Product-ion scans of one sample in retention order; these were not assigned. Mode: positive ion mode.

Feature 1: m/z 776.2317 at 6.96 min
# MZ | rel_int %
73.047 | 39
74.049 | 11
147.065 | 13
205.916 | 3
207.032 | 13
222.090 | 7
223.063 | 33
266.811 | 3
266.997 | 61
267.995 | 6
281.052 | 77
281.115 | 3
282.052 | 29
297.079 | 16
297.348 | 3
324.986 | 18
326.965 | 7
341.016 | 75
341.078 | 9
341.778 | 7
342.014 | 7
355.069 | 100
355.305 | 3
356.077 | 5
371.100 | 4
415.032 | 6
429.085 | 4
489.903 | 4

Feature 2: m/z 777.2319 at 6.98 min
# MZ | rel_int %
101.071 | 2
282.049 | 9
315.088 | 5
356.074 | 2
371.100 | 100
371.176 | 3
371.203 | 3
372.101 | 56
373.098 | 23
389.111 | 9
390.391 | 3
429.088 | 7
430.088 | 5
432.154 | 2
445.120 | 12
446.120 | 6
503.102 | 2
504.109 | 18
504.558 | 3
505.108 | 11
521.136 | 15
578.124 | 5
676.519 | 4
726.163 | 5
742.193 | 20
743.180 | 11
746.968 | 2
777.238 | 83

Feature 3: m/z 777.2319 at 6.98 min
# MZ | rel_int %
87.879 | 4
147.064 | 11
223.064 | 13
241.073 | 17
266.998 | 15
267.907 | 3
281.053 | 52
282.048 | 8
297.084 | 9
298.081 | 9
341.019 | 14
355.070 | 74
356.066 | 53
356.347 | 4
357.065 | 8
371.101 | 100
371.191 | 6
372.102 | 34
373.100 | 20
429.084 | 39
430.090 | 8
445.117 | 40
446.127 | 17
447.121 | 5
504.110 | 26
522.380 | 6
772.808 | 3
777.224 | 16

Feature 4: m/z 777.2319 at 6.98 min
# MZ | rel_int %
73.046 | 86
74.044 | 34
148.066 | 9
178.963 | 14
207.014 | 14
207.031 | 25
208.035 | 40
224.063 | 14
224.176 | 10
266.999 | 48
267.032 | 7
267.208 | 10
281.051 | 19
281.237 | 19
282.052 | 12
327.982 | 6
340.156 | 9
341.016 | 89
342.024 | 19
343.011 | 34
344.801 | 4
355.069 | 76
356.070 | 100
357.076 | 11
357.294 | 6
371.096 | 5
372.376 | 10
429.086 | 24

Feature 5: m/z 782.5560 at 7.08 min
# MZ | rel_int %
59.058 | 6
60.044 | 39
101.072 | 16
102.074 | 17
102.091 | 100
102.141 | 2
543.374 | 3
654.517 | 4
681.468 | 3
723.523 | 2

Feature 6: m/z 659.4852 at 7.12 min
# MZ | rel_int %
81.070 | 43
81.117 | 2
124.829 | 14
175.225 | 6
271.283 | 16
323.213 | 13
337.270 | 27
337.334 | 1
379.241 | 6
565.614 | 3
655.094 | 13
659.488 | 100

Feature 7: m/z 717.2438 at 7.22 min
# MZ | rel_int %
102.075 | 3
186.221 | 12
331.283 | 1
646.838 | 2
699.474 | 3
717.243 | 100

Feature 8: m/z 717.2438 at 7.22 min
# MZ | rel_int %
102.074 | 9
131.169 | 1
186.221 | 10
312.152 | 11
381.300 | 1
440.375 | 3
504.210 | 1
658.830 | 1
659.254 | 9
697.411 | 6
699.512 | 6
699.597 | 1
717.244 | 100

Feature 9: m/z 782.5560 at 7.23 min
# MZ | rel_int %
60.044 | 36
60.067 | 4
60.087 | 3
102.091 | 100
102.129 | 4
695.489 | 4
782.556 | 81

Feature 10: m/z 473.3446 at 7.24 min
# MZ | rel_int %
394.947 | 1
473.344 | 100

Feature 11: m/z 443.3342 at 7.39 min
# MZ | rel_int %
94.911 | 8
443.331 | 100

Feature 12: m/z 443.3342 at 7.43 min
# MZ | rel_int %
59.049 | 31
59.076 | 2
220.768 | 3
382.878 | 2
443.336 | 100

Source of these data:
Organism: Thapsia garganica
Preparation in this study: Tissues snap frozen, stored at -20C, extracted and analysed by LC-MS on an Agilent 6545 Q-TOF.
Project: Thapsia Chemical Defense
Repository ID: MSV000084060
